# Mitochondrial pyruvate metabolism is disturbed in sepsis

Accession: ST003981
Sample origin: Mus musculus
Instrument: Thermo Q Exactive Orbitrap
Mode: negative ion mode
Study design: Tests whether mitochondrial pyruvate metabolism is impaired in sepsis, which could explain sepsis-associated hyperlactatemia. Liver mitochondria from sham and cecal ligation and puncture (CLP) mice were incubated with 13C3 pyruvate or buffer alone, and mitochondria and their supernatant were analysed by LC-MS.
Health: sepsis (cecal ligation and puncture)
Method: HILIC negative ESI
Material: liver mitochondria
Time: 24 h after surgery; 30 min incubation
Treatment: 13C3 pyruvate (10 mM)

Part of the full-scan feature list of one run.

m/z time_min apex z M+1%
393.268 30.49 6.4e5 - -
286.237 30.49 4.8e5 - -
227.212 30.50 5.8e6 1 15
422.326 30.50 2.1e6 - -
391.272 30.50 2.0e6 - -
158.118 30.51 9.3e6 1 10
444.303 30.52 5.6e5 - -
413.373 30.54 5.3e6 1 26
283.237 30.54 4.1e6 - -
253.364 30.55 8.2e6 - -
643.318 30.55 1.1e6 - -
240.232 30.55 1.0e6 - -
417.322 30.55 5.5e5 - -
284.241 30.57 8.1e5 - -
501.353 30.57 7.9e5 - -
347.257 30.58 6.7e5 - -
393.293 30.58 5.2e5 - -
586.645 30.58 4.9e5 - -
253.364 30.59 1.0e7 1 3
252.357 30.60 1.7e6 - -
527.462 30.61 4.8e5 - -
445.319 30.61 4.8e5 - -
253.364 30.62 1.0e7 1 2
248.201 30.63 8.4e5 - -
619.318 30.64 7.8e5 - -
331.265 30.65 3.8e6 - -
526.458 30.65 1.4e6 - -
415.352 30.65 6.1e5 - -
325.215 30.68 1.1e7 1 24
424.341 30.68 1.7e6 1 29
468.379 30.68 1.0e6 - -
172.098 30.69 3.0e6 1 9
486.390 30.69 7.1e5 - -
408.358 30.69 7.0e5 - -
369.274 30.70 1.3e6 - -
242.220 30.70 8.3e5 - -
323.257 30.72 1.1e6 1 22
241.216 30.73 5.4e6 - -
125.097 30.73 4.9e5 - -
338.268 30.75 7.1e5 - -
356.297 30.76 1.3e6 - -
99.009 30.76 7.7e5 - -
499.338 30.76 7.1e5 - -
423.357 30.77 5.4e5 - -
427.389 30.78 1.3e7 - -
417.331 30.78 2.6e6 1 28
390.266 30.78 1.1e6 - -
353.267 30.78 9.3e5 1 28
355.294 30.79 6.3e6 - -
483.379 30.79 2.7e6 1 25
588.466 30.79 2.2e6 1 35
299.268 30.79 1.3e6 - -
429.396 30.79 6.0e5 - -
628.502 30.79 5.7e5 - -
324.252 30.79 5.6e5 - -
414.266 30.80 1.0e6 - -
633.492 30.81 5.0e5 1 42
403.316 30.82 7.9e5 - -
318.242 30.83 4.0e6 1 21
428.392 30.83 3.6e6 - -
254.248 30.83 2.1e6 1 19
530.369 30.83 8.1e5 - -
471.379 30.84 5.8e5 - -
444.343 30.85 1.4e6 1 18
432.278 30.86 5.0e5 - -
384.321 30.87 8.0e5 - -
279.223 30.87 1.2e6 - -
359.289 30.87 1.1e6 - -
409.342 30.87 8.5e5 1 26
473.281 30.88 5.3e6 1 31
382.294 30.88 3.0e6 1 24
265.216 30.88 1.2e6 1 23
407.326 30.88 7.8e5 - -
322.273 30.88 5.0e5 - -
525.302 30.89 1.4e6 - -
609.491 30.89 6.6e5 - -
601.337 30.92 5.8e5 1 37
524.298 30.93 5.4e6 - -
323.151 30.93 8.8e5 - -
627.498 30.94 1.0e6 - -
255.223 30.94 8.3e5 - -
510.325 30.94 7.3e5 1 43
405.302 30.96 1.1e7 - -
253.209 30.96 9.8e5 - -
585.491 31.01 1.9e6 - -
455.347 31.02 7.9e5 - -
455.420 31.02 5.8e5 - -
401.337 31.03 1.4e6 1 27
335.218 31.03 6.7e5 - -
363.218 31.03 4.8e5 - -
586.495 31.04 8.2e5 - -
312.253 31.04 5.3e5 - -
116.928 31.05 7.5e6 - -
299.257 31.05 5.1e6 1 18
255.223 31.05 2.7e6 - -
507.441 31.05 1.6e6 1 33
448.317 31.05 6.6e5 - -
528.474 31.06 7.3e5 - -
314.268 31.06 6.6e5 - -
397.305 31.07 1.2e6 1 29
599.507 31.07 7.6e5 1 43
388.295 31.07 5.2e5 - -
253.211 31.08 1.2e6 1 24
383.172 31.09 4.2e6 1 13
253.209 31.09 1.2e6 1 22
213.074 31.12 5.4e5 - -
385.169 31.12 4.9e5 - -
581.457 31.13 1.3e6 1 44
524.277 31.14 7.5e6 1 33
327.219 31.14 2.1e6 - -
376.320 31.14 6.5e5 - -
500.277 31.16 6.9e6 - -
283.242 31.16 2.5e6 1 27
328.224 31.16 8.2e5 - -
427.157 31.16 7.5e5 - -
384.172 31.16 4.8e5 - -
363.207 31.17 1.2e7 1 24
659.506 31.17 7.3e6 1 46
409.234 31.17 1.1e6 - -
536.341 31.17 8.4e5 - -
81.810 31.17 7.9e5 - -
437.235 31.17 7.5e5 - -
673.522 31.18 2.3e6 1 52
773.591 31.18 1.2e6 1 61
512.341 31.18 1.1e6 - -
72.833 31.18 8.7e5 - -
632.492 31.18 7.6e5 - -
72.832 31.18 5.1e5 - -
603.353 31.19 1.9e6 - -
501.280 31.19 1.8e6 - -
283.232 31.19 5.6e5 - -
427.389 31.20 1.5e7 1 25
476.277 31.20 5.3e6 1 26
755.628 31.20 9.2e5 1 50
330.241 31.20 8.0e5 - -
554.385 31.20 6.3e5 1 35
423.219 31.20 5.3e5 - -
327.221 31.21 2.5e6 - -
677.454 31.21 5.4e5 - -
254.248 31.22 2.8e6 - -
513.344 31.22 5.0e5 - -
327.246 31.23 1.1e6 - -
604.357 31.23 7.1e5 - -
810.526 31.24 1.6e6 - -
556.385 31.24 1.1e6 - -
325.272 31.25 1.3e6 1 21
439.316 31.25 9.4e5 1 32
330.241 31.25 6.5e5 - -
241.216 31.26 1.0e7 1 16
379.339 31.26 6.4e5 - -
579.390 31.26 6.1e5 - -
851.567 31.27 4.9e5 1 68
283.237 31.28 5.8e5 - -
378.335 31.29 2.4e6 - -
459.379 31.29 8.6e5 - -
454.352 31.29 6.1e5 - -
843.514 31.30 1.4e6 - -
306.240 31.30 7.5e5 - -
304.224 31.30 7.3e5 - -
70.166 31.30 6.5e5 - -
303.221 31.31 4.1e6 1 25
303.217 31.31 1.2e6 - -
303.248 31.31 6.9e5 - -
731.628 31.31 6.3e5 1 68
303.211 31.31 5.6e5 - -
267.243 31.32 1.2e6 - -
413.234 31.32 1.2e6 - -
399.219 31.32 7.2e5 - -
75.810 31.33 1.0e6 - -
447.342 31.33 5.1e5 - -
387.320 31.34 3.5e6 1 32
385.233 31.34 9.7e5 - -
682.576 31.34 7.0e5 - -
259.242 31.34 5.7e5 - -
303.222 31.35 4.1e6 1 19
304.225 31.35 1.1e6 - -
403.156 31.35 8.8e5 - -
303.252 31.35 5.6e5 - -
713.494 31.36 5.6e5 - -
280.224 31.37 7.8e5 - -
443.347 31.37 6.8e5 - -
116.921 31.38 6.7e6 - -
279.241 31.38 5.2e6 - -
132.923 31.38 4.8e6 - -
609.479 31.38 2.6e6 - -
425.336 31.38 2.2e6 - -
887.561 31.38 1.7e6 1 64
556.433 31.38 1.0e6 - -
811.529 31.38 8.8e5 - -
628.362 31.38 7.0e5 - -
112.001 31.38 6.2e5 - -
867.513 31.39 2.2e6 1 55
99.009 31.39 8.8e5 - -
494.366 31.39 8.3e5 - -
353.278 31.39 5.1e5 - -
339.299 31.40 1.8e6 - -
750.594 31.40 8.0e5 - -
259.235 31.40 7.7e5 - -
483.295 31.40 5.2e5 - -
530.384 31.40 5.0e5 - -
